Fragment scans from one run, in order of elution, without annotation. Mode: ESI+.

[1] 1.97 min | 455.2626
masses = np.array([455.264, 70.066, 84.082, 72.082, 86.097, 110.072, 116.071, 350.219])
heights = np.array([100, 18, 17, 14, 12, 10, 8, 8])

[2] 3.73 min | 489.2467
masses = np.array([489.240, 86.097, 55.055, 116.071, 126.092, 120.081, 180.104, 72.082, 70.066, 254.885, 80.949, 109.102, 84.082, 129.104])
heights = np.array([100, 12, 11, 10, 9, 9, 9, 8, 8, 7, 7, 7, 7, 7])

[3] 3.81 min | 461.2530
masses = np.array([461.256, 295.154, 95.050, 443.239, 124.076, 126.092, 277.142, 379.718, 135.083, 180.103, 83.087, 252.846, 95.086, 121.102])
heights = np.array([100, 16, 12, 12, 11, 7, 7, 7, 7, 6, 6, 6, 6, 5])

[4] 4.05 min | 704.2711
masses = np.array([343.118, 283.097, 297.111, 325.107, 327.123, 315.123, 345.134, 180.103, 283.066, 177.054, 253.085, 126.092, 156.812])
heights = np.array([100, 78, 18, 15, 11, 10, 8, 8, 6, 5, 4, 4, 4])

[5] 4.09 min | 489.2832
masses = np.array([489.288, 133.061, 95.086, 81.071, 133.102, 309.856, 109.102, 125.096, 339.273, 85.065, 107.086, 121.102, 139.036, 177.090])
heights = np.array([100, 21, 12, 11, 10, 9, 9, 9, 8, 8, 7, 7, 7, 7])

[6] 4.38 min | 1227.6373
masses = np.array([347.128, 349.144, 329.118, 365.139, 367.154, 508.211, 348.131, 633.301, 331.134, 224.060, 359.128, 510.226, 454.198, 341.118])
heights = np.array([100, 62, 28, 21, 17, 15, 12, 9, 9, 8, 8, 6, 6, 5])

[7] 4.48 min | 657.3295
masses = np.array([274.144, 301.155, 276.160, 534.263, 395.197, 124.076, 216.139, 441.202, 180.102, 351.208, 397.212, 232.098, 178.086, 325.156])
heights = np.array([100, 34, 29, 27, 22, 17, 13, 11, 10, 7, 6, 6, 6, 5])

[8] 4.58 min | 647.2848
masses = np.array([347.137, 345.122, 202.084, 313.154, 347.094, 615.316, 323.140, 325.153])
heights = np.array([100, 32, 17, 6, 5, 5, 5, 4])

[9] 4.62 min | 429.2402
masses = np.array([429.238, 95.086, 411.215, 159.117, 81.071, 121.102, 107.086, 161.133, 133.102, 109.101, 119.086, 145.101, 135.117, 251.179])
heights = np.array([100, 12, 10, 10, 9, 9, 8, 8, 8, 7, 7, 7, 7, 7])

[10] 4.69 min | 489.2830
masses = np.array([489.280, 95.086, 81.071, 448.208, 119.086, 197.131, 97.065, 93.071, 133.102, 121.102, 83.086, 107.086, 250.164])
heights = np.array([100, 13, 11, 10, 8, 8, 7, 7, 6, 6, 6, 6, 6])

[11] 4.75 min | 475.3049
masses = np.array([475.304, 439.283, 457.295, 81.070, 131.086, 352.388, 165.093, 169.102, 133.101, 132.167, 310.227, 95.086, 69.071, 281.231])
heights = np.array([100, 11, 11, 10, 8, 7, 7, 7, 7, 7, 6, 6, 6, 6])

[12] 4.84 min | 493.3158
masses = np.array([493.320, 411.201, 429.211, 135.081, 95.086, 81.070, 432.187, 161.133, 69.071, 388.197, 475.305, 173.134])
heights = np.array([100, 23, 18, 10, 9, 9, 9, 8, 8, 7, 7, 6])

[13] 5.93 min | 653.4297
masses = np.array([215.058, 373.189, 271.084, 355.178, 189.006, 371.189, 185.011, 173.011, 203.022, 289.095, 284.092, 299.116, 353.176, 187.027])
heights = np.array([100, 90, 84, 43, 40, 30, 27, 26, 26, 25, 24, 21, 16, 15])

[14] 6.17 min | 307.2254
masses = np.array([307.225, 81.071])
heights = np.array([100, 6])

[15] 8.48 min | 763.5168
masses = np.array([101.072, 59.061, 60.045, 91.924, 263.735, 69.969, 54.065])
heights = np.array([100, 34, 14, 9, 7, 5, 4])

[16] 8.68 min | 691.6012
masses = np.array([321.241, 691.602, 309.842, 346.369, 486.126, 311.740, 116.111])
heights = np.array([100, 62, 11, 6, 6, 5, 5])

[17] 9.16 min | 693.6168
masses = np.array([323.256, 693.618, 309.845, 190.995, 576.844, 59.981])
heights = np.array([100, 98, 13, 7, 7, 5])

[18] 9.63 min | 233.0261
masses = np.array([104.009, 87.978, 147.014, 105.004, 83.061, 150.066, 222.963, 191.130, 127.915, 101.029])
heights = np.array([100, 56, 31, 10, 8, 7, 6, 6, 5, 5])

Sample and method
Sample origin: Homo sapiens
Mass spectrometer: Q Exactive
Sample: treatment: anti-inflammatory diet; extract: methanol-water (1:1); clinical group: rheumatoid arthritis; material: feces; time: visit T2; method: C18 reverse phase, ESI positive, Q Exactive
Study: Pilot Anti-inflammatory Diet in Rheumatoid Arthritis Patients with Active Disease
